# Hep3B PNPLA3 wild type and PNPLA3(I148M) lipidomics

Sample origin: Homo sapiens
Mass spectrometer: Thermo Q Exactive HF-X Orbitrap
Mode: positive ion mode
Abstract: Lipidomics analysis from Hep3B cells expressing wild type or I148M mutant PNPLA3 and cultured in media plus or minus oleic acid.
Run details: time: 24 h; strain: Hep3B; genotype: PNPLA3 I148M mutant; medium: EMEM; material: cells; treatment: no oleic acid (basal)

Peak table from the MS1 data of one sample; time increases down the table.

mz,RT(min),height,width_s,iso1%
731.5401,11.53,8.5e5,17,-
754.4786,11.53,8.5e5,5,-
1529.0577,11.55,1.2e6,4,-
1597.1243,11.56,1.2e6,14,-
1624.0807,11.58,1.8e6,5,139
1570.0983,11.58,1.7e6,8,75
1505.0578,11.58,1.4e6,7,-
828.6218,11.58,1.1e6,11,-
1554.0722,11.59,3.9e6,7,96
834.5292,11.59,3.4e6,8,53
765.5260,11.59,2.4e6,11,-
816.5901,11.59,1.7e6,13,73
762.5839,11.59,1.5e6,11,-
1528.1236,11.59,1.3e6,4,-
1504.0538,11.59,8.1e5,8,-
748.4926,11.59,7.4e5,9,-
846.5999,11.61,4.2e6,11,61
1484.0678,11.61,2.8e6,7,75
802.6060,11.61,1.3e6,25,58
1532.0923,11.61,1.1e6,7,-
665.5989,11.61,9.9e5,22,-
1578.0699,11.61,9.8e5,8,110
736.6593,11.61,7.1e5,9,-
718.6455,11.61,6.0e5,7,-
841.5676,11.62,1.1e6,8,-
687.6316,11.62,6.4e5,16,-
302.7880,11.63,6.6e5,8,-
571.4611,11.63,5.9e5,6,-
654.5540,11.65,1.2e6,8,-
227.0702,11.65,1.1e6,25,-
864.5702,11.65,8.1e5,13,-
705.5250,11.65,7.4e5,12,-
728.5229,11.66,2.5e6,8,48
860.5413,11.66,2.0e6,4,-
1651.0996,11.66,7.9e5,4,-
1495.1426,11.68,1.6e6,19,80
690.5429,11.69,2.5e6,14,-
1473.1584,11.69,2.1e6,7,107
791.5707,11.69,2.0e6,11,-
856.5812,11.69,9.7e5,11,-
628.4994,11.69,7.5e5,13,-
726.2400,11.69,6.5e5,7,-
753.6765,11.71,4.5e6,12,-
1485.1609,11.71,2.3e6,9,89
1478.1143,11.71,1.3e6,13,108
1536.1805,11.71,1.3e6,7,-
1591.1574,11.71,1.2e6,9,-
1507.1299,11.71,1.2e6,7,-
1596.1179,11.71,1.2e6,16,-
1565.1403,11.71,1.0e6,9,-
714.9337,11.71,6.8e5,9,-
804.5527,11.72,4.1e6,9,70
1511.1761,11.72,3.9e6,9,98
302.7928,11.72,1.1e6,35,-
615.5347,11.74,1.9e6,6,-
892.5893,11.74,1.8e6,7,45
691.5468,11.74,1.4e6,13,-
1506.2216,11.75,6.6e6,9,90
826.5587,11.75,4.4e6,13,-
753.9900,11.75,1.2e6,10,-
274.2739,11.75,8.4e5,20,-
759.6933,11.77,3.6e6,11,-
784.4997,11.77,3.5e6,16,50
760.7114,11.77,1.5e6,12,-
779.1911,11.77,1.4e6,16,-
1572.1146,11.77,1.0e6,21,-
753.2414,11.77,1.0e6,7,-
910.6315,11.77,9.7e5,11,-
1528.1263,11.77,9.4e5,14,-
313.2736,11.77,7.6e5,11,-
1532.1559,11.78,2.8e6,10,68
1504.1300,11.78,2.6e6,12,82
1561.1884,11.78,2.5e6,10,73
753.5099,11.78,1.7e6,9,-
827.5620,11.79,2.1e6,9,-
751.6000,11.79,2.1e6,11,-
1564.2105,11.79,1.4e6,10,-
1466.1123,11.79,9.3e5,11,-
1500.1823,11.81,5.3e6,10,46
1568.1634,11.81,3.6e6,11,104
1554.1458,11.81,2.4e6,13,-
886.6311,11.81,1.9e6,15,66
1530.1479,11.82,6.6e6,10,91
1052.7086,11.82,4.4e6,9,65
1592.1635,11.82,2.4e6,13,-
784.5173,11.84,4.6e6,15,-
784.6698,11.84,4.2e6,17,-
1492.1304,11.84,3.6e6,10,76
740.6430,11.84,3.1e6,14,-
791.0471,11.84,2.9e6,9,-
778.2017,11.84,2.9e6,16,-
752.5697,11.84,2.7e6,15,-
818.6055,11.84,1.7e6,16,50
831.5700,11.84,1.6e6,26,-
792.0630,11.84,1.5e6,16,-
710.5598,11.84,1.4e6,7,-
723.5104,11.84,1.2e6,8,-
784.6514,11.85,5.3e6,9,-
750.5809,11.85,2.4e6,14,-
1555.1503,11.85,2.3e6,9,-
743.6039,11.85,1.3e6,13,-
801.9074,11.85,8.1e5,9,-
1556.1638,11.87,3.7e6,12,89
1593.1642,11.87,2.2e6,10,101
1563.2031,11.87,1.8e6,10,-
848.6162,11.87,1.7e6,18,-
570.5471,11.87,1.6e6,5,-
852.5725,11.87,1.2e6,20,-
340.2927,11.87,1.0e6,10,-
1525.1902,11.87,8.4e5,6,-
830.5673,11.88,3.4e6,12,-
741.6345,11.88,1.3e6,15,-
367.3207,11.88,1.1e6,9,-
1618.1751,11.88,1.0e6,10,-
815.3459,11.88,8.1e5,13,-
1527.1179,11.90,1.5e6,20,-
339.2893,11.91,3.9e6,10,-
601.5189,11.91,3.2e6,8,63
794.5934,11.91,2.7e6,12,46
1578.1414,11.91,2.1e6,12,-
1518.1438,11.91,2.0e6,12,141
341.3049,11.92,3.2e6,13,-
777.5643,11.92,1.9e6,9,39
1521.1546,11.92,1.7e6,16,-
1508.0706,11.92,1.5e6,7,125
820.6092,11.92,1.4e6,10,-
1574.1165,11.92,1.3e6,13,107
817.3889,11.92,1.1e6,9,-
803.8957,11.92,1.1e6,11,-
766.3447,11.92,9.1e5,12,-
685.2028,11.92,7.9e5,21,-
563.5033,11.94,2.2e6,8,53
1488.0983,11.94,1.7e6,13,80
1582.1729,11.94,9.4e5,13,-
1512.0984,11.95,4.1e6,8,88
1532.0651,11.95,3.4e6,6,97
1550.1136,11.95,3.2e6,10,108
1524.0999,11.95,1.4e6,15,-
760.3707,11.95,9.5e5,8,-
767.5759,11.97,4.1e6,15,-
1576.1290,11.97,2.5e6,9,104
1538.1114,11.97,2.2e6,16,87
1553.1317,11.97,1.6e6,22,-
1655.1138,11.97,1.4e6,5,112
911.5623,11.97,1.1e6,5,-
1472.0687,11.97,8.6e5,6,-
818.5679,11.98,3.7e6,23,63
913.5787,11.98,1.2e6,6,-
930.6060,12.00,4.3e6,6,59
653.5499,12.00,2.5e6,7,49
1496.0737,12.00,1.0e6,12,97
1562.1178,12.00,6.6e5,19,-
1515.1174,12.01,2.3e6,12,-
1579.1488,12.01,1.0e6,10,69
1477.1088,12.01,6.6e5,8,-
1505.1363,12.01,6.5e5,5,-
627.5339,12.03,4.1e6,11,-
1537.0966,12.03,1.1e6,8,-
674.5111,12.03,8.7e5,8,-
615.4878,12.03,7.5e5,6,-
792.5903,12.04,5.9e6,22,56
589.5193,12.04,2.9e6,9,58
692.5585,12.04,2.7e6,19,42
790.5381,12.04,2.3e6,8,38
762.5644,12.04,1.4e6,9,57
850.5595,12.05,1.2e6,16,-
583.5092,12.07,7.2e5,8,-
1563.1165,12.07,6.8e5,12,-
719.6479,12.07,5.5e5,22,-
716.5581,12.08,4.6e6,27,-
824.6074,12.08,2.8e6,18,36
1522.0814,12.08,1.2e6,10,68
1534.1011,12.08,8.2e5,6,-
713.6555,12.10,2.8e6,9,49
1500.0985,12.10,1.6e6,10,98
687.6312,12.10,1.1e6,36,-
1344.0803,12.10,8.5e5,9,100
639.5340,12.10,7.4e5,11,-
804.6060,12.10,5.6e5,19,-
1098.0134,12.11,5.0e6,5,70
1306.0647,12.11,1.2e6,8,62
684.2027,12.11,1.1e6,25,-
1510.0831,12.11,8.6e5,7,-
1521.0691,12.11,6.9e5,7,-
880.5908,12.11,6.5e5,9,-
613.5188,12.13,6.5e6,7,35
264.2685,12.13,2.7e6,7,27
502.4980,12.13,2.4e6,6,36
1508.0687,12.13,1.3e6,5,-
1564.1239,12.13,9.0e5,14,100
1076.0336,12.13,7.8e5,3,-
565.5189,12.13,7.5e5,7,-
658.5963,12.13,7.2e5,19,-
1507.1440,12.13,5.3e5,6,-
452.3944,12.13,5.0e5,20,-
576.4755,12.14,1.7e6,7,-
582.5571,12.14,1.6e6,6,32
482.4050,12.14,1.2e6,35,-
282.2789,12.14,6.8e5,17,-
526.5191,12.14,5.9e5,6,-
